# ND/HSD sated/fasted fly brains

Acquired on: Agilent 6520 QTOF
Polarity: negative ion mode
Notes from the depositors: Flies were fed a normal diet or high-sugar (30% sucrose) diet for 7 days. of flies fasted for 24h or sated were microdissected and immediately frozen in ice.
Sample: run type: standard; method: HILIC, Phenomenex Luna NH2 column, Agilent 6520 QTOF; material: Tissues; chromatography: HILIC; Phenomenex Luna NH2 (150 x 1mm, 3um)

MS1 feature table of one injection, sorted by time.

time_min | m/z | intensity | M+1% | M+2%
26.85 | 332.888 | 9.9e2 | - | -
26.85 | 209.933 | 6.9e2 | - | -
26.87 | 199.001 | 1.3e3 | - | -
26.87 | 272.883 | 1.1e3 | - | -
26.89 | 176.930 | 1.4e3 | - | -
26.89 | 537.802 | 9.7e2 | - | -
26.89 | 208.072 | 8.9e2 | - | -
26.89 | 417.872 | 8.3e2 | - | -
26.89 | 362.050 | 7.4e2 | - | -
26.89 | 716.753 | 6.8e2 | 57 | -
26.89 | 175.955 | 6.6e2 | - | -
26.90 | 413.856 | 1.8e3 | - | -
26.90 | 596.808 | 1.3e3 | - | -
26.90 | 198.951 | 1.0e3 | - | -
26.90 | 291.082 | 1.0e3 | - | -
26.90 | 551.810 | 7.3e2 | - | -
26.92 | 313.906 | 1.0e3 | - | -
26.94 | 196.909 | 1.7e3 | - | -
26.94 | 612.785 | 1.7e3 | - | -
26.94 | 734.770 | 1.1e3 | - | -
26.94 | 285.051 | 9.3e2 | - | -
26.94 | 544.852 | 7.6e2 | - | -
26.94 | 121.130 | 7.1e2 | - | -
26.94 | 762.763 | 7.0e2 | - | -
26.95 | 354.955 | 1.8e3 | - | -
26.95 | 176.934 | 1.4e3 | - | -
26.97 | 138.936 | 1.7e3 | - | -
26.97 | 318.511 | 1.6e3 | - | -
26.97 | 314.896 | 1.5e3 | - | -
26.97 | 212.915 | 1.5e3 | - | -
26.97 | 516.805 | 9.7e2 | - | -
26.97 | 432.929 | 8.8e2 | - | -
26.97 | 176.982 | 8.4e2 | - | -
26.97 | 348.857 | 7.5e2 | - | -
26.97 | 521.843 | 6.9e2 | - | -
26.97 | 285.097 | 6.9e2 | - | -
26.99 | 272.881 | 1.1e3 | - | -
26.99 | 638.029 | 1.1e3 | - | -
26.99 | 432.834 | 1.0e3 | - | -
26.99 | 343.997 | 1.0e3 | - | -
